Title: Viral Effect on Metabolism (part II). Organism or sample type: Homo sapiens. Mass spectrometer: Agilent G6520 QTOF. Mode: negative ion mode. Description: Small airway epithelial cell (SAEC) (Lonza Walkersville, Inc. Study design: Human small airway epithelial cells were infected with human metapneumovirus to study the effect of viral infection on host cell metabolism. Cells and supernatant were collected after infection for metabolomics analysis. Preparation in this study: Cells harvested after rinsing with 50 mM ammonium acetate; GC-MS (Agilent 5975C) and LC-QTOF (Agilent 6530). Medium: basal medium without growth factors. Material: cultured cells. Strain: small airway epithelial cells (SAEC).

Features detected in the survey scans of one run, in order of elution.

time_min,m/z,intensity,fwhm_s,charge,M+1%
12.43,519.297,1.5e3,22,-,-
12.43,257.048,1.4e3,19,-,-
12.43,409.277,1.3e3,11,-,-
12.45,377.189,1.5e3,18,-,-
12.45,297.202,1.3e3,6,-,-
12.45,468.262,1.3e3,9,-,-
12.45,555.306,1.2e3,10,-,-
12.45,220.888,1.2e3,122,-,-
12.46,529.286,2.5e3,179,-,-
12.46,318.148,2.1e3,92,-,-
12.46,619.338,1.4e3,73,-,-
12.46,309.083,1.3e3,49,-,-
12.46,617.361,1.2e3,36,-,-
12.48,286.105,2.2e3,17,-,-
12.48,531.292,2.1e3,22,-,-
12.48,281.249,2.1e3,135,-,-
12.48,431.176,1.2e3,8,-,-
12.50,530.296,1.8e3,14,-,-
12.50,491.279,1.5e3,19,-,-
12.51,450.306,2.5e3,41,-,-
12.51,457.288,1.9e3,66,-,-
12.51,406.247,1.8e3,71,-,-
12.51,436.277,1.7e3,14,-,-
12.51,665.340,1.6e3,103,-,-
12.53,230.994,2.2e3,18,-,-
12.53,446.261,2.1e3,48,-,-
12.53,603.341,1.5e3,7,-,-
12.55,545.295,1.6e3,59,1,52
12.56,235.111,1.7e3,166,-,-
12.56,235.181,1.6e3,72,-,-
12.56,541.299,1.4e3,64,-,-
12.56,527.277,1.3e3,35,-,-
12.56,349.193,1.2e3,13,-,-
12.58,419.248,1.6e3,8,-,-
12.58,289.116,1.4e3,7,-,-
12.60,486.257,1.7e3,79,-,-
12.60,341.030,1.5e3,61,-,-
12.61,665.347,1.3e3,7,1,56
12.61,555.314,1.3e3,9,-,-
12.61,316.064,1.2e3,59,-,-
12.63,637.349,2.5e3,122,-,-
12.63,623.366,1.3e3,20,-,-
12.65,474.271,2.4e3,28,-,-
12.65,450.311,2.2e3,8,-,-
12.65,494.293,1.9e3,12,-,-
12.65,419.254,1.8e3,6,-,-
12.66,502.254,2.3e3,28,-,-
12.66,531.293,1.7e3,18,-,-
12.66,621.348,1.6e3,16,-,-
12.66,377.193,1.6e3,12,-,-
12.66,372.123,1.2e3,46,-,-
12.68,491.285,1.8e3,16,-,-
12.68,327.015,1.7e3,27,-,-
12.68,636.360,1.7e3,89,-,-
12.68,543.303,1.5e3,21,-,-
12.68,500.264,1.5e3,34,-,-
12.70,156.950,1.8e3,33,-,-
12.70,430.250,1.6e3,69,-,-
12.70,502.347,1.5e3,14,-,-
12.70,499.287,1.4e3,8,-,-
12.70,528.280,1.3e3,26,-,-
12.70,500.270,1.2e3,7,-,-
12.70,593.340,1.2e3,20,-,-
12.71,263.105,2.1e3,69,-,-
12.71,307.012,1.7e3,11,-,-
12.71,502.342,1.5e3,11,-,-
12.71,397.147,1.4e3,35,-,-
12.71,337.231,1.3e3,28,-,-
12.73,232.925,2.4e3,73,-,-
12.75,419.247,1.9e3,16,-,-
12.76,665.341,1.5e3,25,-,-
12.76,495.281,1.5e3,12,-,-
12.78,530.302,1.7e3,19,-,-
12.78,277.056,1.7e3,12,-,-
12.78,504.285,1.6e3,20,-,-
12.78,431.178,1.3e3,34,-,-
12.80,230.991,2.1e3,10,-,-
12.80,287.045,1.7e3,42,-,-
12.80,309.083,1.4e3,12,-,-
12.81,235.046,1.5e3,23,-,-
12.81,132.015,1.3e3,82,-,-
12.83,429.265,1.6e3,8,-,-
12.83,377.190,1.5e3,15,-,-
12.83,217.005,1.4e3,112,-,-
12.83,375.192,1.3e3,13,-,-
12.83,352.036,1.2e3,51,-,-
12.85,369.100,1.5e3,31,-,-
12.85,375.186,1.4e3,16,-,-
12.85,307.016,1.4e3,9,-,-
12.85,590.353,1.3e3,12,-,-
12.85,455.120,1.2e3,97,-,-
12.86,450.308,2.3e3,9,-,-
12.88,621.358,1.7e3,8,-,-
12.88,543.298,1.6e3,15,-,-
12.88,502.342,1.5e3,12,-,-
12.88,337.226,1.2e3,6,-,-
12.88,423.092,1.2e3,8,-,-
12.90,258.924,1.3e3,36,-,-
12.90,664.357,1.3e3,17,-,-
12.91,516.285,1.9e3,18,-,-
12.91,195.036,1.9e3,20,-,-
12.91,584.336,1.2e3,14,-,-
12.93,603.345,1.7e3,154,-,-
12.93,574.308,1.7e3,24,-,-
12.93,542.301,1.5e3,91,-,-
12.93,278.153,1.4e3,28,-,-
12.93,539.307,1.3e3,20,-,-
12.93,619.338,1.3e3,9,-,-
12.95,156.948,2.1e3,48,-,-
12.95,505.279,1.8e3,70,-,-
12.95,194.942,1.7e3,19,-,-
12.95,557.320,1.3e3,74,-,-
12.96,495.279,1.4e3,9,-,-
12.96,633.383,1.2e3,23,-,-
12.98,531.292,1.9e3,107,-,-
12.98,287.237,1.7e3,6,-,-
13.00,263.040,2.6e3,74,-,-
13.00,501.269,2.0e3,39,-,-
13.00,383.119,1.5e3,17,-,-
13.00,359.198,1.3e3,41,-,-
13.01,565.322,1.9e3,63,-,-
13.01,477.322,1.8e3,9,-,-
13.03,500.271,1.4e3,15,-,-
13.05,446.266,2.6e3,11,-,-
13.05,592.330,2.1e3,363,-,-
13.05,563.351,1.9e3,143,-,-
13.05,477.317,1.8e3,61,-,-
13.05,491.281,1.7e3,56,-,-
13.05,464.287,1.6e3,42,-,-
13.05,377.190,1.5e3,33,-,-
13.05,494.286,1.4e3,18,-,-
13.05,647.357,1.3e3,44,-,-
13.05,544.303,1.3e3,23,-,-
13.06,444.250,2.3e3,145,-,-
13.06,420.257,2.0e3,18,-,-
13.06,619.338,1.3e3,5,-,-
13.06,623.361,1.2e3,18,-,-
13.10,225.074,2.1e3,32,-,-
13.10,277.061,1.9e3,5,-,-
13.10,392.242,1.8e3,83,-,-
13.10,664.348,1.4e3,55,-,-
13.11,538.326,1.8e3,133,-,-
13.11,555.310,1.5e3,10,-,-
13.11,405.225,1.2e3,41,-,-
13.13,662.373,2.5e3,281,-,-
13.13,232.924,2.3e3,26,-,-
13.13,543.306,1.5e3,8,-,-
13.13,610.352,1.4e3,51,-,-
13.13,539.316,1.3e3,10,-,-
13.15,502.254,2.2e3,138,-,-
13.15,468.236,1.3e3,9,-,-
13.16,650.421,1.6e3,195,-,-
13.16,665.343,1.4e3,54,-,-
13.16,429.259,1.4e3,13,-,-
13.16,495.273,1.3e3,30,-,-
13.18,490.290,2.4e3,89,-,-
13.18,431.272,1.6e3,42,-,-
13.20,267.147,2.0e3,42,-,-
13.20,230.995,1.8e3,12,-,-
13.21,263.103,2.1e3,36,-,-
13.21,235.044,1.9e3,24,-,-
13.21,566.314,1.5e3,91,-,-
13.21,60.995,1.3e3,35,-,-
13.23,297.200,1.6e3,24,-,-
13.23,544.302,1.4e3,128,-,-
13.23,500.269,1.2e3,8,-,-
13.25,420.257,2.1e3,47,-,-
13.25,446.263,2.1e3,7,-,-
13.25,211.063,1.7e3,11,-,-
13.25,457.290,1.6e3,32,-,-
13.25,537.323,1.5e3,19,-,-
13.25,590.353,1.3e3,34,-,-
13.26,688.393,1.5e3,15,-,-
13.28,474.273,2.3e3,36,-,-
13.28,511.295,1.9e3,19,-,-
13.28,419.248,1.8e3,12,-,-
13.28,563.350,1.7e3,11,-,-
13.28,619.335,1.6e3,24,1,52
13.28,543.297,1.4e3,21,-,-
13.28,699.427,1.4e3,79,-,-
13.28,512.280,1.3e3,8,-,-
13.28,519.296,1.2e3,6,-,-
13.30,504.284,1.5e3,27,-,-
13.30,593.334,1.3e3,39,-,-
13.31,195.037,2.0e3,45,-,-
13.31,590.347,1.3e3,32,-,-
13.33,502.341,2.1e3,16,-,-
13.33,409.278,1.6e3,52,-,-
13.33,383.122,1.5e3,18,-,-
13.33,428.258,1.2e3,31,-,-
13.35,477.319,2.0e3,17,-,-
13.36,503.286,2.4e3,13,-,-
13.36,511.289,1.9e3,12,-,-
13.36,255.024,1.8e3,127,-,-
13.36,430.250,1.7e3,91,-,-
13.36,297.199,1.3e3,9,-,-
13.36,397.141,1.2e3,21,-,-
13.38,366.228,1.3e3,15,-,-
13.40,625.399,2.4e3,366,-,-
13.40,530.301,2.0e3,46,-,-
13.40,621.354,1.7e3,82,-,-
13.40,781.470,1.4e3,185,-,-
13.40,664.357,1.3e3,21,-,-
13.41,537.328,1.6e3,50,-,-
13.43,120.032,2.3e3,9,-,-
13.43,423.272,2.0e3,7,-,-
13.43,431.276,1.9e3,55,-,-
13.43,688.389,1.4e3,148,-,-
13.43,617.355,1.3e3,8,-,-
13.45,361.190,1.9e3,71,-,-
13.46,235.047,1.3e3,6,-,-
13.46,478.304,1.2e3,15,-,-
13.48,262.076,2.6e3,400,-,-
13.48,180.995,1.8e3,8,-,-
13.48,286.101,1.6e3,35,-,-
13.48,349.191,1.3e3,46,-,-
13.48,345.008,1.3e3,32,-,-
13.50,253.218,2.5e3,51,-,-
13.50,337.231,2.2e3,17,-,-
13.50,600.379,2.0e3,84,-,-
13.50,997.011,1.9e3,5,-,-
13.50,1041.039,1.7e3,15,-,-
13.50,1034.990,1.7e3,15,-,-
13.50,543.300,1.2e3,36,-,-
13.51,263.042,2.1e3,15,-,-
13.51,486.256,1.5e3,16,-,-
13.51,317.097,1.4e3,39,-,-
13.53,436.282,1.8e3,67,-,-
13.53,499.283,1.7e3,57,-,-
13.55,464.294,1.6e3,17,-,-
13.56,334.145,2.5e3,200,-,-
13.56,446.260,2.2e3,30,-,-
13.56,563.355,2.1e3,291,-,-
13.56,306.152,1.6e3,102,-,-
13.56,199.171,1.6e3,53,-,-
13.56,464.285,1.4e3,21,-,-
13.56,429.257,1.3e3,18,-,-
13.56,248.046,1.3e3,8,-,-
13.58,502.346,1.9e3,46,-,-
13.58,457.289,1.6e3,18,-,-
13.60,574.314,1.3e3,52,-,-
13.61,564.345,1.9e3,186,-,-
13.61,528.279,1.2e3,6,-,-
13.63,405.317,1.6e3,177,-,-
13.63,297.203,1.6e3,23,-,-
13.63,451.302,1.3e3,44,-,-
13.65,277.058,2.6e3,47,-,-
13.65,516.289,1.8e3,48,-,-
13.65,558.322,1.2e3,55,-,-
13.66,501.274,1.7e3,16,-,-
13.66,225.070,1.5e3,19,-,-
13.66,500.262,1.4e3,10,-,-
13.66,495.276,1.3e3,31,-,-
13.66,397.149,1.2e3,14,-,-
13.68,309.083,1.9e3,91,-,-
13.68,619.341,1.4e3,31,-,-
13.70,301.237,1.3e3,34,-,-
13.73,511.295,1.9e3,23,-,-
13.73,287.230,1.9e3,10,-,-
13.73,259.226,1.7e3,224,-,-
13.73,528.283,1.3e3,10,-,-
13.75,377.188,1.7e3,21,-,-
13.75,528.272,1.3e3,17,-,-
13.76,273.241,2.5e3,126,-,-
13.76,490.294,2.2e3,49,-,-
13.76,557.323,1.4e3,22,-,-
13.76,307.015,1.4e3,55,-,-
13.78,258.923,1.7e3,74,-,-
13.78,295.181,1.2e3,5,-,-
13.78,352.090,1.2e3,27,-,-
13.80,457.283,1.6e3,15,-,-
13.80,429.258,1.4e3,5,-,-
13.80,341.032,1.3e3,43,-,-
13.80,485.264,1.3e3,14,-,-
13.80,486.249,1.2e3,7,-,-
13.81,318.148,2.0e3,46,-,-
13.81,235.108,1.5e3,10,-,-
13.81,311.168,1.3e3,11,-,-
13.81,341.027,1.2e3,10,-,-
13.81,584.337,1.2e3,11,-,-
13.83,474.276,2.3e3,45,-,-
13.83,263.107,2.1e3,22,-,-
13.83,505.271,1.8e3,11,-,-
13.83,491.287,1.7e3,12,-,-
13.85,423.312,2.3e3,9,-,-
13.85,297.199,1.4e3,9,-,-
13.85,610.352,1.3e3,52,-,-
13.85,527.272,1.2e3,30,-,-
13.86,503.282,2.6e3,32,-,-
13.86,464.296,1.7e3,11,-,-
13.88,409.279,1.7e3,24,-,-
13.88,235.045,1.5e3,21,-,-
13.90,486.255,1.6e3,25,-,-
13.90,280.987,1.3e3,6,-,-
13.91,540.314,2.3e3,313,-,-
13.91,287.235,2.0e3,37,-,-
13.91,574.307,1.2e3,13,-,-
13.93,156.948,2.1e3,17,-,-
13.93,501.268,1.8e3,6,-,-
13.93,397.147,1.5e3,20,-,-
13.93,542.301,1.4e3,15,-,-
13.93,327.019,1.4e3,33,-,-
13.93,492.313,1.4e3,10,-,-
13.93,494.275,1.3e3,19,-,-
13.95,471.268,2.4e3,37,-,-
13.95,446.267,2.3e3,6,-,-
13.95,419.266,2.3e3,6,-,-
13.95,593.335,1.5e3,7,-,-
13.95,429.264,1.3e3,9,-,-
13.95,478.309,1.2e3,20,-,-
13.98,221.031,2.5e3,52,-,-
13.98,263.039,2.2e3,52,-,-
13.98,406.249,2.1e3,277,-,-
13.98,232.179,1.5e3,27,-,-
13.98,619.334,1.4e3,15,-,-
14.00,254.023,2.1e3,102,-,-
14.00,297.204,1.5e3,10,-,-
14.00,590.351,1.4e3,19,-,-
14.01,446.260,2.2e3,6,-,-
14.01,420.254,2.0e3,24,-,-
14.01,377.191,1.6e3,50,-,-
14.01,636.360,1.6e3,54,-,-
14.01,617.363,1.2e3,100,-,-
14.01,145.036,1.2e3,14,-,-
14.01,451.300,1.2e3,12,-,-
14.03,637.354,2.0e3,13,-,-
14.03,366.226,1.3e3,13,-,-
14.05,286.049,2.4e3,244,-,-
14.05,419.258,1.9e3,11,-,-
14.05,557.324,1.5e3,40,-,-
14.06,495.283,1.3e3,15,-,-
14.06,307.017,1.3e3,16,-,-
14.08,263.104,2.0e3,36,-,-
14.08,156.950,1.7e3,5,-,-
14.08,545.293,1.2e3,36,-,-
14.10,511.294,2.1e3,9,-,-
14.10,267.148,1.8e3,38,-,-
14.10,485.268,1.3e3,22,-,-
14.11,361.189,1.6e3,20,-,-
14.11,297.200,1.6e3,27,-,-
14.11,542.303,1.3e3,11,-,-
14.13,334.145,2.4e3,145,-,-
14.13,462.282,2.3e3,83,-,-
14.13,287.229,1.9e3,9,-,-
14.13,516.295,1.8e3,44,-,-
14.13,429.260,1.4e3,21,-,-
14.13,303.215,1.4e3,23,-,-
14.13,495.274,1.3e3,14,-,-
14.13,299.223,1.2e3,12,-,-
14.13,543.297,1.2e3,9,-,-
14.15,511.288,2.0e3,40,-,-
14.15,492.312,1.4e3,10,-,-
14.16,491.285,1.8e3,68,-,-
14.16,255.021,1.7e3,10,-,-
14.18,235.042,1.5e3,11,-,-
14.20,423.311,2.1e3,12,-,-
14.21,409.279,1.8e3,20,-,-
14.23,445.283,2.5e3,55,-,-
14.23,225.073,1.8e3,9,-,-
14.23,533.260,1.6e3,5,-,-
14.23,574.311,1.3e3,13,-,-
14.23,145.036,1.2e3,12,-,-
14.25,286.047,1.6e3,10,-,-
14.25,619.337,1.4e3,27,-,-
14.25,498.273,1.2e3,45,-,-
14.26,530.304,1.9e3,68,-,-
14.26,501.275,1.6e3,21,-,-
14.26,301.234,1.6e3,12,-,-
14.26,464.298,1.6e3,19,-,-
14.28,471.265,2.5e3,52,-,-
14.28,375.185,1.8e3,31,-,-
14.30,267.147,2.1e3,111,-,-
14.30,156.948,2.0e3,16,-,-
14.30,665.348,1.3e3,19,1,54
14.31,369.102,1.8e3,55,-,-
14.33,195.036,2.4e3,62,-,-
14.35,359.202,1.4e3,72,-,-
14.36,291.214,1.5e3,58,-,-
14.40,502.347,2.0e3,67,-,-
14.40,621.355,1.5e3,49,-,-
14.40,429.255,1.4e3,7,-,-
14.40,464.289,1.4e3,20,-,-
14.41,503.285,2.2e3,5,-,-
14.41,431.271,1.5e3,10,-,-
14.43,287.046,1.5e3,134,-,-
14.43,383.121,1.4e3,22,-,-
14.43,555.301,1.2e3,31,-,-
14.45,409.278,1.9e3,26,-,-
14.45,444.250,1.8e3,100,-,-
14.45,485.259,1.4e3,10,-,-
14.45,307.011,1.2e3,8,-,-
14.46,327.017,1.9e3,108,-,-
14.46,501.271,1.6e3,20,-,-
14.46,486.261,1.4e3,31,-,-
14.46,305.266,1.2e3,67,-,-
14.48,277.059,2.1e3,54,-,-
14.48,178.985,1.8e3,144,-,-
14.48,225.074,1.6e3,9,-,-
14.48,464.297,1.5e3,4,-,-
14.48,210.973,1.3e3,99,-,-
